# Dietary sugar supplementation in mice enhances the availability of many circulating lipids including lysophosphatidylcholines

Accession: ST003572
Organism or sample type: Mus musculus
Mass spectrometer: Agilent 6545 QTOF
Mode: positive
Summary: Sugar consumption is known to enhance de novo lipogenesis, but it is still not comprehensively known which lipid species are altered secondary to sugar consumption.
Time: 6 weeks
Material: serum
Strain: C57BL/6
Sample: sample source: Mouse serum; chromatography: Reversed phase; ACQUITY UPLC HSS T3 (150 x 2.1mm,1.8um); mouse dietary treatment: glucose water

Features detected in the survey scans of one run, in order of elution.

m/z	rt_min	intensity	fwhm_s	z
283.3	7.93	1.5e3	3	-
473.4	7.94	3.1e2	3	-
936.6	7.94	2.6e2	4	-
792.8	7.96	6.4e2	2	-
1166.7	7.96	2.9e2	6	-
1320.7	7.97	2.9e2	5	-
257.3	7.97	4.0e2	19	-
430.4	7.97	3.3e2	3	-
434.8	8.03	3.3e2	6	-
340.3	8.05	3.4e2	5	-
355.3	8.06	4.5e2	7	-
1166.7	8.06	3.4e2	23	-
564.6	8.06	2.9e2	5	-
354.3	8.08	1.6e3	8	-
212.2	8.08	5.2e2	5	-
572.4	8.08	3.3e2	13	-
610.8	8.08	3.0e2	5	-
820.5	8.08	2.8e2	3	-
441.4	8.09	1.7e3	4	1
455.5	8.09	7.7e2	6	-
228.2	8.09	4.5e2	4	-
336.3	8.10	1.2e3	7	1
376.3	8.10	1.2e3	7	-
456.8	8.11	3.4e2	4	-
528.4	8.12	3.2e2	9	-
792.8	8.12	7.6e2	62	-
264.9	8.14	4.9e2	26	-
473.4	8.15	4.0e2	4	-
563.6	8.16	6.0e2	103	-
408.4	8.16	4.0e2	3	-
748.8	8.17	9.8e2	21	-
572.4	8.18	3.5e2	18	-
452.4	8.19	5.8e2	18	-
408.4	8.19	3.1e2	2	-
908.6	8.19	3.1e2	6	-
660.8	8.21	4.0e2	16	-
836.8	8.21	3.6e2	13	-
672.4	8.21	3.4e2	10	-
632.8	8.21	2.8e2	4	-
892.5	8.22	3.3e2	13	-
